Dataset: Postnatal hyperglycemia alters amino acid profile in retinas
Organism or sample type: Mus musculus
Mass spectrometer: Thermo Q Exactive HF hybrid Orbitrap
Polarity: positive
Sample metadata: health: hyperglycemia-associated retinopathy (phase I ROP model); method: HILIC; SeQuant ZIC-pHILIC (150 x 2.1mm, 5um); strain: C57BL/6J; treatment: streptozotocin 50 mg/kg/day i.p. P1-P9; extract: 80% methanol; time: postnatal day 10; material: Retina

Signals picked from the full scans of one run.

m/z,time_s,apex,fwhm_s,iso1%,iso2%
212.0387,636,4.7e4,14,-,-
191.0547,636,3.9e4,11,-,-
206.0479,638,2.6e5,17,-,-
174.0463,638,1.4e5,20,-,-
401.2142,638,1.1e5,16,-,-
133.0318,638,7.3e4,7,-,-
205.0252,638,6.9e4,10,-,-
157.0797,638,6.5e4,6,-,-
250.1105,638,6.3e4,16,-,-
174.0398,638,5.7e4,13,-,-
234.0969,638,4.8e4,10,-,-
173.0922,638,4.8e4,11,-,-
768.1230,639,2.3e5,13,33,-
214.0906,639,1.7e5,13,-,-
266.1230,639,1.6e5,19,-,-
306.0614,639,1.6e5,18,-,-
244.0789,639,1.5e5,11,-,-
150.0582,639,1.2e5,10,-,-
180.0865,639,1.1e5,13,-,-
383.1155,639,7.9e4,8,-,-
252.1075,639,6.6e4,9,-,-
251.1235,639,5.7e4,8,-,-
84.0450,639,5.5e4,11,-,-
202.0682,639,5.3e4,13,-,-
228.0975,639,5.0e4,10,-,-
384.5647,639,4.7e4,7,-,-
307.0261,639,4.3e4,9,-,-
198.0970,641,3.2e5,14,-,-
328.1136,641,2.9e5,11,-,-
426.0475,641,1.8e5,13,-,-
139.0179,641,1.6e5,26,-,-
233.9146,641,1.2e5,8,-,-
236.1125,641,1.0e5,11,-,-
217.0679,641,8.2e4,8,-,-
277.1950,641,8.1e4,8,-,-
145.9855,641,7.7e4,20,-,-
235.9127,641,7.7e4,17,-,-
220.0926,641,7.5e4,13,-,-
559.1577,641,6.3e4,11,-,-
194.0446,641,5.1e4,51,-,-
170.0575,642,4.2e5,12,-,-
120.0420,642,2.5e5,14,-,-
120.0900,642,2.1e5,9,-,-
252.1438,642,2.0e5,165,-,-
335.0944,642,2.0e5,8,-,-
148.0967,642,9.5e4,11,-,-
234.1081,642,8.0e4,10,-,-
331.1109,642,7.1e4,13,-,-
448.0294,642,6.8e4,10,-,-
375.1984,642,6.7e4,9,-,-
308.0907,642,4.8e4,13,-,-
164.0292,644,1.8e5,10,-,-
104.1074,646,3.9e5,20,-,-
78.0678,646,1.0e5,5,-,-
330.1392,646,9.9e4,9,-,-
343.1643,647,4.5e5,8,-,-
87.0447,647,4.1e5,22,-,-
336.0872,647,3.1e5,8,-,-
87.0791,647,2.7e5,9,-,-
259.1074,647,2.6e5,19,-,-
627.1565,647,1.8e5,6,-,-
157.0791,649,3.3e5,10,-,-
479.1401,649,2.6e5,7,-,-
107.0658,649,2.2e5,6,-,-
515.2135,650,3.8e5,9,-,-
184.0732,650,2.4e5,14,-,-
362.0835,650,1.9e5,18,-,-
115.0505,652,3.7e5,12,-,-
301.1271,652,2.6e5,9,-,-
88.3559,652,1.8e5,24,-,-
285.1279,653,4.8e5,12,-,-
258.1837,653,3.9e5,17,-,-
651.3182,653,3.3e5,7,-,-
461.6184,653,2.8e5,29,-,-
226.1911,653,1.8e5,10,-,-
100.5293,653,1.3e5,26,-,-
628.3244,655,3.1e5,27,-,-
664.1168,655,2.9e5,21,-,-
461.6236,655,2.7e5,21,-,-
353.4278,655,2.7e5,25,-,-
284.1061,655,2.5e5,15,-,-
235.0248,655,2.2e5,21,-,-
69.8124,655,1.8e5,24,-,-
88.3567,655,1.8e5,22,-,-
656.3551,656,3.3e5,8,-,-
186.9350,656,2.4e5,14,-,-
279.2506,656,2.3e5,29,-,-
394.2156,656,2.2e5,10,-,-
198.0428,656,2.2e5,16,-,-
416.1973,656,2.1e5,12,-,-
115.4037,656,1.7e5,14,-,-
87.0559,656,1.7e5,29,-,-
72.0560,658,4.3e5,22,-,-
136.0482,658,3.6e5,18,-,-
133.0461,660,3.8e5,11,-,-
904.7682,660,2.5e5,31,-,-
186.9366,660,2.0e5,28,-,-
332.5616,661,2.7e5,25,-,-
69.8126,661,1.3e5,14,-,-
133.1016,662,3.4e5,10,-,-
